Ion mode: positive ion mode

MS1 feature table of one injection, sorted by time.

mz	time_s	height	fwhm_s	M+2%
337.273	704	5.1e1	4	-
332.329	704	1.5e1	3	-
112.513	705	1.2e1	4	-
111.517	705	3.0e1	3	-
115.965	705	2.5e1	9	-
1470.107	706	1.2e1	3	-
165.988	706	1.0e1	5	-
1103.286	707	2.6e1	4	-
1102.537	707	1.8e1	4	-
100.012	707	1.4e1	5	-
1115.050	707	1.1e1	6	-
1102.801	707	2.0e1	3	-
1114.802	707	1.3e1	6	-
243.883	707	1.2e1	7	-
186.960	708	3.3e1	6	-
1103.535	708	3.0e1	4	-
154.991	709	1.8e1	8	-
184.983	710	3.2e1	7	-
366.369	710	1.1e1	9	-
182.978	710	2.2e1	4	-
130.968	710	1.8e1	15	-
165.987	711	1.7e1	8	-
143.959	711	2.8e1	15	-
335.259	712	1.3e1	2	-
496.336	712	5.9e1	4	-
186.966	712	3.4e1	3	-
139.987	713	5.2e1	25	-
223.984	713	1.4e1	6	-
101.072	713	1.2e1	7	-
156.991	713	1.3e1	4	-
112.516	714	1.8e1	16	-
465.265	715	1.0e1	4	-
184.984	716	3.0e1	4	-
100.010	716	1.1e1	15	-
335.259	717	3.4e1	6	-
169.979	717	1.0e1	7	-
115.962	719	2.4e1	9	-
165.981	720	1.3e1	7	-
130.971	720	1.6e1	4	-
223.986	721	1.1e1	6	-
258.885	721	1.0e1	3	-
113.964	722	4.5e1	35	-
143.960	722	2.8e1	15	-
186.966	722	2.4e1	4	-
313.242	722	2.6e1	3	-
154.985	723	1.4e1	4	-
401.287	724	3.6e1	4	-
357.255	724	3.2e1	4	-
115.968	724	2.2e1	4	-
241.879	724	1.7e1	6	-
137.969	724	1.0e1	8	-
130.964	727	1.5e1	4	-
186.953	727	2.0e1	4	-
138.976	727	1.3e1	4	-
141.959	728	4.2e1	7	-
165.984	728	1.2e1	4	-
455.286	729	5.0e1	6	-
277.180	729	5.0e1	5	-
158.965	729	4.3e1	3	-
518.313	731	1.6e1	5	-
145.954	732	1.9e1	11	-
101.070	732	1.0e1	3	-
140.995	732	2.9e1	25	-
579.282	733	2.6e1	8	-
137.963	735	1.3e1	7	-
165.983	735	1.1e1	3	-
113.963	735	4.3e1	9	-
158.961	736	4.3e1	10	-
113.013	736	2.5e1	24	-
130.966	736	1.6e1	5	-
117.963	736	1.0e1	6	-
143.963	737	3.2e1	6	-
111.982	737	1.2e1	4	-
184.984	738	3.6e1	19	-
112.515	738	2.2e1	20	-
340.357	738	1.3e1	10	-
141.983	739	2.5e1	4	-
130.971	739	1.0e1	3	-
141.958	740	3.7e1	4	-
137.967	740	1.7e1	3	-
140.990	740	2.3e1	5	-
100.011	741	1.0e1	8	-
241.883	741	2.0e1	15	-
243.890	741	1.5e1	6	-
100.011	742	1.0e1	8	-
154.984	744	2.0e1	5	-
158.962	745	3.7e1	13	-
335.251	745	1.4e1	5	-
140.993	745	2.7e1	10	-
141.957	746	3.4e1	14	-
340.358	747	2.2e1	5	-
130.971	748	1.3e1	7	-
117.960	748	1.1e1	7	-
480.309	749	3.3e1	5	-
165.985	749	1.6e1	7	-
301.135	750	1.9e1	4	-
139.988	751	5.2e1	22	-
113.964	751	3.5e1	36	-
223.988	751	1.6e1	8	-
241.883	752	1.7e1	2	-
524.348	752	1.6e1	4	-
140.998	753	2.6e1	2	-
115.964	754	2.9e1	26	-
144.985	754	1.0e1	5	-
117.959	754	1.7e1	5	-
101.068	754	1.4e1	9	-
184.987	755	3.4e1	5	-
137.966	755	1.4e1	9	-
100.009	755	1.2e1	3	-
149.023	755	4.8e1	5	-
279.157	755	1.5e1	2	-
340.357	757	2.8e1	10	-
101.071	757	1.2e1	5	-
143.957	758	3.5e1	8	-
243.886	758	2.3e1	4	-
143.961	760	3.6e1	3	-
158.960	760	2.7e1	4	-
184.984	761	4.1e1	4	-
158.962	761	3.9e1	25	-
140.955	761	1.2e1	4	-
241.886	763	2.5e1	11	-
101.507	764	1.0e1	10	-
141.960	765	2.5e1	2	-
145.957	766	1.7e1	13	-
117.959	766	1.5e1	9	-
100.011	767	1.3e1	10	-
301.141	767	1.2e1	7	-
182.959	767	2.3e1	8	-
128.948	769	1.4e1	9	-
165.987	769	2.6e1	12	-
142.991	770	1.7e1	7	-
117.961	771	1.4e1	3	-
140.993	771	2.9e1	20	-
165.984	771	1.7e1	3	-
137.967	771	1.5e1	12	-
115.963	772	3.3e1	13	-
241.881	772	1.8e1	4	-
186.979	773	2.9e1	3	-
243.884	773	2.1e1	4	-
143.961	774	4.8e1	6	-
340.353	774	3.7e1	7	-
115.966	774	2.6e1	7	-
223.987	774	1.5e1	9	-
149.023	775	1.1e1	6	-
284.909	775	1.3e1	8	-
112.965	775	1.3e1	3	-
101.506	775	1.1e1	13	-
141.958	776	3.2e1	15	-
115.963	777	3.5e1	11	-
113.014	777	2.8e1	41	-
128.951	777	1.2e1	8	-
241.882	778	1.8e1	5	-
117.961	778	1.2e1	10	-
182.966	779	3.4e1	13	-
243.884	780	2.8e1	9	-
509.281	780	1.6e1	4	-
873.521	780	2.2e1	6	-
130.965	780	1.1e1	6	-
545.374	780	9.9e0	3	-
873.500	781	2.1e1	4	-
465.212	781	1.7e1	3	-
100.011	781	1.4e1	6	-
149.027	781	1.0e1	5	-
895.495	781	3.3e1	4	-
711.460	781	3.2e1	3	-
340.358	781	2.8e1	6	-
125.970	781	1.1e1	7	-
313.905	781	1.0e1	6	-
145.953	782	1.9e1	7	-
465.721	782	1.3e1	3	-
178.993	783	1.1e1	5	-
154.964	784	1.3e1	3	-
313.899	785	1.0e1	9	-
113.964	785	2.3e1	5	-
223.990	785	1.8e1	8	-
101.069	785	1.5e1	10	-
145.957	786	2.7e1	8	-
284.915	786	1.4e1	8	-
711.460	787	2.6e1	4	-
142.991	787	1.9e1	5	-
549.410	787	1.8e1	4	-
286.906	787	1.0e1	4	-
895.507	787	2.7e1	4	-
465.211	787	1.7e1	4	-
128.955	787	1.1e1	3	-
101.009	788	1.3e1	6	-
873.509	788	1.1e1	4	-
113.963	789	2.9e1	9	-
143.960	790	5.6e1	17	-
341.361	790	1.1e1	6	-
117.960	790	1.1e1	4	-
256.914	790	1.7e1	4	-
184.987	791	4.7e1	5	-
158.961	791	3.0e1	3	-
223.992	791	1.4e1	5	-
140.994	792	3.4e1	8	-
340.358	793	1.6e1	5	-
141.986	794	3.0e1	7	-
156.988	794	1.5e1	9	-
457.225	795	1.3e1	5	-
178.990	795	1.2e1	4	-
140.955	795	1.2e1	6	-
182.964	796	2.9e1	9	-
223.987	797	2.0e1	6	-
158.965	798	2.7e1	11	-
144.989	798	1.0e1	4	-
243.885	799	3.4e1	8	-
100.011	799	1.4e1	11	-
178.990	800	1.3e1	4	-
140.992	800	4.5e1	10	-
145.956	800	2.1e1	12	-
101.505	800	1.3e1	3	-
284.908	800	1.3e1	3	-
457.225	800	1.1e1	3	-
114.014	800	1.0e1	3	-
115.967	801	2.8e1	5	-
100.957	801	1.2e1	15	-
117.960	801	1.0e1	9	-
165.989	801	1.9e1	3	-
125.972	801	1.1e1	5	-
101.508	802	1.3e1	6	-
113.014	802	3.1e1	29	-
154.968	803	1.3e1	5	-
138.976	803	1.3e1	4	-
141.981	804	3.4e1	6	-
186.973	804	2.9e1	4	-
243.881	804	2.7e1	3	-
337.277	804	1.9e1	4	-
142.988	804	1.8e1	8	-
256.917	805	1.0e1	8	-
156.991	805	1.1e1	10	-
128.950	806	1.2e1	2	-
158.963	807	2.7e1	6	-
184.985	808	5.6e1	31	-
141.985	808	4.0e1	5	-
241.889	808	1.7e1	5	-
337.269	808	1.9e1	13	-
117.956	808	1.2e1	5	-
101.069	809	1.7e1	16	-
143.960	810	5.1e1	23	-
284.907	810	1.7e1	2	-
128.951	810	1.2e1	9	-
186.978	811	2.6e1	5	-
156.988	811	1.7e1	5	-
100.012	811	1.1e1	4	-
140.996	811	3.4e1	9	-
223.992	812	2.1e1	5	-
313.900	812	1.2e1	9	-
117.962	812	1.4e1	4	-
241.885	813	2.0e1	14	-
137.964	813	1.0e1	6	-
140.992	813	3.9e1	13	-
142.987	813	1.5e1	4	-
114.014	813	1.3e1	4	-
165.988	814	2.3e1	11	-
243.885	814	4.3e1	8	-
144.980	814	1.8e1	6	-
491.272	814	1.2e1	4	-
633.409	815	1.0e1	5	-
158.962	816	2.4e1	8	-
142.993	816	1.7e1	4	-
284.901	816	1.3e1	3	-
141.983	817	3.8e1	5	-
291.609	817	1.1e1	5	-
286.907	818	1.1e1	4	-
302.976	818	4.1e1	5	-
143.957	818	3.6e1	4	-
541.184	818	3.1e1	4	-
540.191	819	1.9e1	6	-
484.273	819	1.2e1	3	-
304.970	820	1.3e1	5	-
448.251	820	2.3e1	6	-
506.246	820	2.2e1	5	-
125.972	820	1.2e1	4	-
483.268	821	2.2e1	3	-
101.072	821	2.1e1	3	-
145.953	822	2.9e1	16	-
313.899	822	1.4e1	4	-
117.963	822	1.3e1	4	-
142.994	823	1.7e1	3	-
245.877	823	1.7e1	5	-
156.989	823	1.4e1	6	-
158.965	825	1.7e1	4	-
140.996	825	3.9e1	8	-
101.506	825	1.1e1	6	-
256.914	826	1.3e1	4	-
165.988	827	1.9e1	9	-
337.272	827	1.4e1	4	-
241.884	827	1.7e1	6	-
524.364	828	5.0e1	3	-
137.963	829	1.2e1	8	-
633.404	829	1.1e1	3	-
243.882	829	3.5e1	10	-
113.016	829	2.6e1	5	-
113.013	830	3.4e1	10	-
284.913	830	2.0e1	5	-
100.011	830	2.0e1	20	-
101.510	830	1.4e1	2	-
178.992	830	1.2e1	4	-
594.590	830	1.1e1	3	-
182.966	831	3.1e1	17	-
223.992	832	2.7e1	4	-
142.989	833	1.8e1	5	-
186.981	833	3.2e1	4	-
158.961	833	2.2e1	9	-
241.885	833	1.6e1	5	-
223.985	834	1.8e1	4	-
256.917	835	1.6e1	4	-
101.072	835	1.5e1	5	-
140.995	835	5.1e1	13	-
112.516	836	4.1e1	36	-
182.962	836	3.2e1	5	-
619.417	836	1.0e1	5	-
243.886	837	4.8e1	11	-
223.989	837	1.9e1	3	-
600.425	837	9.9e0	5	-
137.967	838	1.4e1	7	-
101.070	838	2.5e1	24	-
142.992	838	2.2e1	4	-
145.956	839	2.2e1	11	-
417.230	839	1.2e1	4	-
186.978	841	3.3e1	5	-
100.010	841	2.1e1	10	-
600.407	841	1.6e1	5	-
156.987	841	1.3e1	6	-
113.014	841	3.8e1	37	-
117.961	841	1.7e1	11	-
245.878	841	1.7e1	3	-
531.394	841	1.1e1	5	-
142.990	842	2.1e1	3	-
144.984	842	1.0e1	3	-
141.956	843	2.3e1	5	-
101.073	843	1.6e1	7	-
158.962	844	1.2e1	6	-
263.232	845	1.6e1	4	-
337.267	845	1.4e1	5	-
223.987	846	1.6e1	7	-
548.513	846	1.0e1	3	-
101.506	846	1.3e1	16	-
154.967	846	1.2e1	5	-
243.886	847	4.9e1	8	-
182.962	847	3.6e1	14	-
286.903	847	1.3e1	12	-
554.557	847	1.0e1	4	-
244.884	848	1.0e1	4	-
101.506	848	1.3e1	16	-
596.612	848	1.1e1	3	-
165.989	849	2.2e1	5	-
100.011	849	1.9e1	17	-
186.980	849	3.5e1	13	-
158.965	849	2.1e1	7	-
580.584	850	1.0e1	3	-
156.990	851	1.3e1	10	-
223.988	851	2.5e1	10	-
245.881	852	2.3e1	5	-
138.978	852	1.3e1	5	-
620.602	852	1.1e1	6	-
384.185	852	4.4e1	8	-
115.964	852	3.0e1	33	-
767.387	852	1.0e1	4	-
497.305	853	5.6e1	5	-
243.881	853	4.2e1	3	-
165.986	853	1.6e1	3	-
764.389	853	1.0e1	4	-
550.420	853	3.0e1	7	-
156.987	853	1.5e1	6	-
137.965	853	1.5e1	5	-
608.598	853	1.0e1	4	-
141.980	854	5.8e1	5	-
466.429	854	1.1e1	5	-
619.433	854	1.0e1	6	-
140.994	854	5.4e1	12	-
114.011	854	1.0e1	7	-
552.549	855	1.2e1	7	-
548.510	855	1.1e1	2	-
443.328	856	1.3e1	3	-
487.341	856	1.1e1	4	-
524.517	856	1.0e1	7	-
182.957	856	2.5e1	4	-
244.885	856	1.1e1	5	-
337.279	857	1.5e1	3	-
137.960	857	1.0e1	2	-
581.388	857	2.6e1	4	-
271.187	857	1.8e1	5	-
241.886	857	1.7e1	6	-
598.387	857	1.7e1	4	-
335.247	857	1.6e1	3	-
592.564	857	1.1e1	4	-
112.960	857	1.1e1	4	-
573.388	858	4.1e1	4	-
263.237	858	1.7e1	4	-
632.391	858	1.2e1	4	-
672.423	858	4.7e1	4	-
383.253	858	2.7e1	3	-
582.399	858	2.3e1	3	-
223.985	858	2.1e1	3	-
144.983	858	1.8e1	8	-
564.537	858	1.5e1	7	-
233.154	858	1.3e1	5	-
639.394	858	1.1e1	3	-
